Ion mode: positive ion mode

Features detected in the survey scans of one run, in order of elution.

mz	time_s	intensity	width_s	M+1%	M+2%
142.979	651	1.2e1	4	-	-
648.213	651	1.0e1	4	-	-
139.991	652	4.1e1	7	-	-
140.992	653	1.8e1	5	-	-
233.144	653	8.9e0	3	-	-
493.261	653	8.1e0	4	-	-
186.971	654	4.8e1	4	-	-
243.899	654	8.1e0	3	-	-
182.978	655	2.6e1	5	-	-
135.130	655	1.1e1	4	-	-
112.969	655	1.1e1	4	-	-
159.977	656	1.0e1	4	-	-
130.970	656	4.4e1	11	-	-
111.981	656	1.8e1	11	-	-
112.517	656	1.5e1	3	-	-
102.033	656	6.7e0	6	-	-
143.967	657	3.4e1	6	-	-
113.023	657	2.0e1	3	-	-
114.075	657	6.1e0	5	-	-
1016.532	658	1.9e1	7	-	-
172.004	658	9.7e0	4	-	-
137.983	658	8.0e0	5	-	-
317.216	659	2.2e1	6	-	-
432.892	659	8.8e0	5	-	-
117.965	659	1.3e1	3	-	-
100.017	659	1.0e1	3	-	-
158.965	660	8.3e1	7	-	-
110.520	660	5.1e0	6	-	-
110.017	661	3.0e1	5	-	-
113.967	661	6.5e1	23	-	-
184.990	661	3.5e1	4	-	-
348.146	661	2.2e1	3	-	-
263.231	661	1.1e1	3	-	-
149.952	661	6.1e0	4	-	-
115.969	662	2.9e1	3	-	-
182.984	662	2.5e1	4	-	-
295.237	662	4.1e0	4	-	-
101.004	663	7.1e0	4	-	-
111.519	663	2.6e1	5	-	-
101.073	663	1.5e1	6	-	-
112.527	664	1.0e1	4	-	-
111.985	665	2.1e1	5	-	-
578.248	665	1.1e1	5	-	-
366.395	666	1.6e1	3	-	-
100.507	666	4.1e1	7	-	-
101.065	667	1.1e1	3	-	-
145.948	667	1.5e1	5	-	-
430.882	667	6.1e0	4	-	-
113.969	668	5.8e1	12	-	-
125.967	668	1.0e1	10	-	-
141.968	668	7.1e1	11	-	-
337.277	668	5.9e1	4	-	-
339.312	668	5.7e0	5	-	-
101.505	669	6.9e0	6	-	-
140.998	669	2.2e1	7	-	-
108.967	669	4.1e0	5	-	-
171.994	670	1.0e1	5	-	-
112.952	670	7.3e0	3	-	-
139.994	670	4.5e1	8	-	-
701.387	670	2.9e1	4	-	-
101.072	670	1.4e1	3	-	-
171.999	670	1.1e1	3	-	-
114.970	670	6.1e0	5	-	-
158.967	671	8.5e1	18	-	-
110.021	671	4.7e1	18	-	-
366.358	671	1.6e1	4	-	-
165.996	671	1.3e1	6	-	-
112.517	672	1.7e1	11	-	-
281.103	673	5.1e0	5	-	-
505.267	673	9.8e1	12	-	-
229.061	673	6.1e0	4	-	-
542.330	674	6.6e1	8	-	-
527.244	674	1.1e2	8	-	-
101.074	675	9.1e0	3	-	-
983.581	675	8.8e0	5	-	-
128.957	676	3.8e1	13	-	-
546.376	676	2.1e1	3	-	-
100.010	676	1.5e1	2	-	-
286.111	676	5.8e0	3	-	-
487.249	676	6.4e1	6	-	-
128.952	676	3.3e1	4	-	-
156.988	676	2.0e1	4	-	-
241.897	676	1.4e1	6	-	-
159.970	676	1.3e1	3	-	-
497.321	677	6.5e1	7	-	-
115.968	677	2.6e1	6	-	-
112.958	677	1.0e1	3	-	-
259.210	677	8.1e0	4	-	-
141.962	677	4.7e1	4	-	-
145.974	677	8.1e0	4	-	-
288.649	678	1.4e1	6	-	-
111.981	678	1.3e1	5	-	-
619.249	678	2.7e1	5	-	-
138.986	678	8.1e0	5	-	-
279.236	679	8.4e0	4	-	-
522.344	679	1.0e2	12	-	-
137.965	679	9.9e0	4	-	-
258.876	679	5.1e0	3	-	-
184.988	680	3.5e1	4	-	-
117.962	680	1.8e1	5	-	-
101.071	680	1.1e1	4	-	-
337.280	681	6.9e1	11	-	-
184.995	681	3.6e1	9	-	-
169.981	681	1.2e1	4	-	-
533.340	681	1.6e1	4	-	-
139.993	682	5.2e1	12	-	-
126.971	683	1.0e1	6	-	-
733.369	683	5.1e0	5	-	-
527.247	683	9.0e1	6	-	-
983.551	683	1.0e1	3	-	-
487.252	684	5.7e1	4	-	-
111.521	684	3.5e1	12	-	-
115.968	684	2.1e1	4	-	-
505.261	684	6.9e1	2	-	-
114.075	684	1.1e1	7	-	-
633.212	685	6.1e1	9	-	-
460.290	685	3.5e1	3	-	-
542.331	685	8.0e1	7	-	-
412.227	685	3.8e1	3	-	-
112.963	685	1.2e1	7	-	-
335.169	686	1.0e1	6	-	-
561.273	686	5.3e1	3	-	-
141.002	687	1.7e1	5	-	-
113.019	687	1.6e1	6	-	-
144.987	687	1.2e1	3	-	-
580.297	687	5.9e1	4	-	-
596.300	687	3.3e1	7	-	-
104.111	687	1.2e1	3	-	-
452.256	688	4.6e1	2	-	-
497.319	689	6.1e1	6	-	-
128.952	689	3.1e1	5	-	-
702.342	689	1.4e1	3	-	-
112.516	689	1.3e1	3	-	-
355.281	690	2.8e1	7	-	-
500.288	691	3.1e1	4	-	-
623.193	691	1.0e1	3	-	-
569.247	691	3.0e1	6	-	-
515.323	691	1.6e1	6	-	-
156.990	691	1.4e1	6	-	-
165.990	692	1.5e1	9	-	-
453.241	692	1.2e1	4	-	-
140.988	692	2.4e1	4	-	-
112.522	692	1.8e1	3	-	-
101.069	692	1.6e1	11	-	-
110.019	693	4.3e1	16	-	-
511.258	693	3.0e1	4	-	-
560.378	693	1.7e1	7	-	-
525.264	693	8.1e0	5	-	-
542.333	693	9.1e1	5	-	-
523.293	693	6.7e1	5	-	-
635.219	693	5.4e1	4	-	-
480.306	693	4.6e1	9	-	-
636.215	693	2.3e1	6	-	-
997.667	693	6.1e0	7	-	-
624.283	693	6.1e0	5	-	-
480.313	694	3.7e1	4	-	-
527.245	694	9.3e1	3	-	-
337.274	695	4.3e1	3	-	-
128.956	695	3.2e1	13	-	-
410.197	695	1.0e1	4	-	-
534.340	695	7.1e0	5	-	-
488.254	695	6.0e1	7	-	-
259.209	695	2.9e1	5	-	-
530.263	695	2.6e1	3	-	-
243.219	695	2.2e1	5	-	-
635.208	696	5.0e1	4	-	-
543.319	696	3.7e1	7	-	-
1052.600	696	1.2e1	4	-	-
561.174	696	2.6e1	4	-	-
677.357	696	8.1e0	4	-	-
313.034	696	6.6e0	4	-	-
469.247	697	9.9e1	4	-	-
141.016	697	1.0e1	4	-	-
546.779	697	9.5e0	3	-	-
524.111	697	8.1e0	4	-	-
114.976	697	6.1e0	6	-	-
1080.574	697	6.1e0	5	-	-
113.019	697	2.1e1	3	-	-
565.192	697	1.4e1	5	-	-
114.072	697	6.1e0	4	-	-
529.256	698	6.7e1	4	-	-
115.968	698	2.9e1	8	-	-
497.309	698	3.4e1	6	-	-
563.220	698	1.8e1	4	-	-
165.991	698	1.5e1	4	-	-
406.178	698	1.2e1	5	-	-
534.347	698	8.1e0	3	-	-
637.230	699	2.1e1	5	-	-
527.243	699	7.8e1	7	-	-
143.970	699	3.3e1	4	-	-
112.521	699	1.6e1	2	-	-
452.246	700	2.0e1	4	-	-
560.198	700	2.6e1	6	-	-
158.010	700	1.2e1	2	-	-
596.299	701	1.9e1	5	-	-
515.327	701	2.0e1	3	-	-
775.424	701	6.1e0	4	-	-
182.977	702	3.8e1	7	-	-
101.513	702	9.1e0	6	-	-
279.236	702	1.1e2	7	-	-
